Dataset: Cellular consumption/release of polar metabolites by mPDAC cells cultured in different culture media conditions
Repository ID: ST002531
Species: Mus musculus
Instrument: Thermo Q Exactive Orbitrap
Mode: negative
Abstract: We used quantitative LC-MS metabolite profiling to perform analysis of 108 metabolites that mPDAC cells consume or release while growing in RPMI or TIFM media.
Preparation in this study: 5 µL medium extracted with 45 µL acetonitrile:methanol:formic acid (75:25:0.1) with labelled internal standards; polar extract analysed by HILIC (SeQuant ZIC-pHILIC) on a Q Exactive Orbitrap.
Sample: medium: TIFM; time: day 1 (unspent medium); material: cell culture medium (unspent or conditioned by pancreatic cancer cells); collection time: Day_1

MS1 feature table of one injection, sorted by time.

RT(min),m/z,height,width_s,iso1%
12.40,116.961,1.9e4,32,-
12.42,148.966,1.2e5,15,-
12.42,323.932,1.0e5,12,19
12.42,199.971,8.1e4,18,-
12.42,240.075,7.7e4,25,-
12.42,169.987,4.9e4,12,-
12.42,199.956,2.9e4,35,-
12.42,367.454,2.5e4,11,-
12.44,631.219,2.5e5,13,-
12.44,137.029,1.5e5,12,-
12.44,315.105,1.5e5,13,-
12.44,633.134,1.2e5,13,22
12.44,353.152,7.9e4,16,-
12.44,115.005,6.5e4,27,-
12.44,243.049,4.3e4,16,-
12.44,255.094,4.2e4,8,-
12.44,653.201,3.1e4,11,-
12.44,630.215,3.0e4,12,-
12.44,138.981,2.8e4,15,-
12.44,405.110,2.3e4,16,-
12.44,140.073,2.3e4,59,-
12.44,400.866,2.0e4,19,-
12.44,139.977,1.9e4,27,-
12.44,521.135,1.9e4,10,-
12.46,239.142,7.0e4,61,-
12.46,655.115,4.8e4,16,-
12.46,277.966,4.2e4,58,-
12.46,94.973,3.9e4,16,-
12.46,677.099,3.4e4,17,-
12.46,288.013,3.0e4,13,-
12.46,94.990,3.0e4,10,-
12.46,253.079,2.8e4,12,-
12.46,132.869,2.4e4,45,-
12.46,633.215,2.1e4,12,-
12.46,154.089,2.1e4,10,-
12.48,137.988,2.5e4,52,-
12.48,87.046,2.0e4,15,-
12.50,94.984,6.3e4,16,-
12.50,709.129,2.6e4,13,-
12.50,185.966,2.5e4,63,-
